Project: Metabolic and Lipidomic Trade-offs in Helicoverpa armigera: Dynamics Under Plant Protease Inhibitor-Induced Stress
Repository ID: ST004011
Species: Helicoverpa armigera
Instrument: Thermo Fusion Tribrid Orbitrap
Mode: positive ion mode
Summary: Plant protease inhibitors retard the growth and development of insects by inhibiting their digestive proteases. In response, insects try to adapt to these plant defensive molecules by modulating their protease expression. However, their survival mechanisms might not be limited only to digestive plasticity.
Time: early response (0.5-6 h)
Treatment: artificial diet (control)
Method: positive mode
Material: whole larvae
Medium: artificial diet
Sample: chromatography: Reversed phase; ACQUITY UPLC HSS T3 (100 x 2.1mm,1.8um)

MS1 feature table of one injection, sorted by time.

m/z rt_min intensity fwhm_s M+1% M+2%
484.446 8.38 3.0e5 16 - -
485.496 8.38 1.5e5 18 - -
484.506 8.38 1.4e5 9 - -
498.901 8.38 1.3e5 103 - -
624.848 8.38 7.4e4 24 - -
652.515 8.38 7.4e4 27 - -
692.836 8.38 5.4e4 24 - -
580.435 8.38 5.1e4 11 - -
1049.427 8.38 4.0e4 17 - -
496.472 8.38 4.0e4 11 - -
301.141 8.38 4.0e4 29 - -
687.460 8.41 2.3e5 15 28 -
484.518 8.41 9.2e4 17 - -
484.436 8.41 7.7e4 15 - -
465.143 8.41 7.1e4 144 - -
556.860 8.41 6.1e4 38 - -
998.700 8.41 4.7e4 35 68 -
693.542 8.45 2.1e5 11 49 -
694.562 8.45 1.0e5 15 - -
690.500 8.45 7.8e4 20 - -
311.258 8.45 7.5e4 20 - -
705.430 8.45 6.9e4 11 - -
1197.335 8.45 6.8e4 13 - -
352.898 8.45 5.6e4 57 - -
672.504 8.45 4.0e4 11 - -
705.542 8.48 1.0e6 16 45 -
575.467 8.48 9.2e5 11 43 -
822.563 8.48 8.0e5 9 45 -
591.460 8.48 7.8e5 9 36 -
727.524 8.48 6.1e5 7 50 -
613.444 8.48 6.0e5 7 33 -
637.442 8.48 5.9e5 7 41 -
608.489 8.48 5.8e5 9 30 -
820.547 8.48 4.9e5 7 39 -
597.449 8.48 4.9e5 9 34 -
763.534 8.48 4.8e5 7 45 -
745.523 8.48 4.6e5 9 49 -
842.589 8.48 3.0e5 6 36 -
1098.834 8.48 2.9e5 9 75 30
701.508 8.48 2.7e5 7 39 -
